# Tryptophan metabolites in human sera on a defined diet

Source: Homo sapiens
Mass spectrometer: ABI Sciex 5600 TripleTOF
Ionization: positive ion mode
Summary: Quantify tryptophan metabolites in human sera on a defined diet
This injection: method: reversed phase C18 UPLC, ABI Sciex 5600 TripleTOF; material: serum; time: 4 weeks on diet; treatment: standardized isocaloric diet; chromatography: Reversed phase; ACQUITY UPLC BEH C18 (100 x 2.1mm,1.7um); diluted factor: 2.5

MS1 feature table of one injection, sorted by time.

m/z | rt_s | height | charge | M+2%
81.076 | 603 | 1.6e2 | - | -
279.192 | 603 | 1.6e2 | - | -
253.210 | 603 | 1.5e2 | - | -
111.126 | 603 | 8.8e1 | - | -
123.110 | 603 | 8.3e1 | - | -
60.048 | 605 | 9.0e2 | - | -
355.216 | 605 | 7.6e2 | 1 | -
181.141 | 605 | 4.6e2 | - | -
163.128 | 605 | 3.2e2 | - | -
413.267 | 605 | 2.5e2 | - | -
223.157 | 605 | 2.4e2 | - | -
69.049 | 605 | 2.1e2 | - | -
61.011 | 605 | 1.0e2 | - | -
85.001 | 605 | 8.9e1 | - | -
205.144 | 605 | 6.9e1 | - | -
115.974 | 607 | 4.7e2 | - | -
129.080 | 607 | 1.2e2 | - | -
132.015 | 607 | 7.9e1 | - | -
53.016 | 610 | 3.6e2 | - | -
355.253 | 610 | 2.5e2 | - | -
353.240 | 610 | 1.3e2 | - | -
165.145 | 610 | 9.7e1 | - | -
137.073 | 610 | 8.5e1 | - | -
243.910 | 610 | 7.4e1 | - | -
87.950 | 610 | 6.6e1 | - | -
179.092 | 610 | 4.5e1 | - | -
375.284 | 614 | 2.8e2 | - | -
56.053 | 614 | 2.6e2 | - | -
205.109 | 614 | 2.3e2 | - | -
351.350 | 614 | 9.2e1 | - | -
199.120 | 614 | 9.1e1 | - | -
139.089 | 614 | 6.2e1 | - | -
90.954 | 614 | 5.9e1 | - | -
141.002 | 616 | 2.0e2 | - | -
287.220 | 619 | 8.3e2 | - | -
151.090 | 619 | 7.0e2 | - | -
293.171 | 619 | 6.0e2 | - | -
145.944 | 619 | 5.2e2 | - | -
126.974 | 619 | 5.2e2 | - | -
297.167 | 619 | 5.1e2 | - | -
100.965 | 619 | 3.1e2 | - | -
313.183 | 619 | 3.0e2 | - | -
108.090 | 619 | 2.7e2 | - | -
187.117 | 619 | 2.0e2 | - | -
276.263 | 619 | 1.9e2 | - | -
105.079 | 619 | 1.2e2 | - | -
132.078 | 619 | 9.3e1 | - | -
109.075 | 619 | 7.0e1 | - | -
83.945 | 619 | 5.5e1 | - | -
169.105 | 621 | 8.8e2 | - | -
335.166 | 621 | 8.2e2 | - | -
326.122 | 621 | 7.9e2 | - | -
387.249 | 621 | 7.2e2 | - | -
334.277 | 621 | 7.2e2 | 1 | -
352.354 | 621 | 7.1e2 | - | -
122.107 | 621 | 7.0e2 | - | -
315.220 | 621 | 6.9e2 | - | -
114.101 | 621 | 6.6e2 | - | -
350.274 | 621 | 6.0e2 | - | -
213.136 | 621 | 4.4e2 | - | -
385.268 | 621 | 4.1e2 | - | -
95.093 | 621 | 4.0e2 | - | -
99.976 | 621 | 4.0e2 | - | -
190.953 | 621 | 3.8e2 | - | -
155.095 | 621 | 3.4e2 | - | -
141.105 | 621 | 3.3e2 | - | -
194.140 | 621 | 3.2e2 | - | -
117.970 | 621 | 3.1e2 | - | -
220.206 | 621 | 2.9e2 | - | -
241.281 | 621 | 2.9e2 | - | -
270.311 | 621 | 2.8e2 | - | -
123.127 | 621 | 2.8e2 | - | -
147.130 | 621 | 2.8e2 | - | -
193.106 | 621 | 2.6e2 | - | -
84.966 | 621 | 2.5e2 | - | -
140.107 | 621 | 2.5e2 | - | -
136.125 | 621 | 2.4e2 | - | -
291.192 | 621 | 2.4e2 | - | -
183.156 | 621 | 2.3e2 | - | -
179.126 | 621 | 2.3e2 | - | -
130.099 | 621 | 2.1e2 | - | -
308.191 | 621 | 2.0e2 | - | -
477.366 | 621 | 2.0e2 | - | -
110.069 | 621 | 1.9e2 | - | -
188.074 | 621 | 1.9e2 | - | -
182.982 | 621 | 1.9e2 | - | -
184.906 | 621 | 1.3e2 | - | -
91.512 | 621 | 1.2e2 | - | -
425.233 | 621 | 1.2e2 | - | -
203.074 | 621 | 1.1e2 | - | -
94.073 | 621 | 1.1e2 | - | -
119.097 | 621 | 1.0e2 | - | -
209.179 | 621 | 1.0e2 | - | -
83.056 | 621 | 8.7e1 | - | -
129.067 | 623 | 3.8e2 | - | -
197.140 | 623 | 2.7e2 | - | -
319.189 | 623 | 2.2e2 | - | -
101.068 | 623 | 1.3e2 | - | -
111.053 | 623 | 1.2e2 | - | -
167.088 | 623 | 8.3e1 | - | -
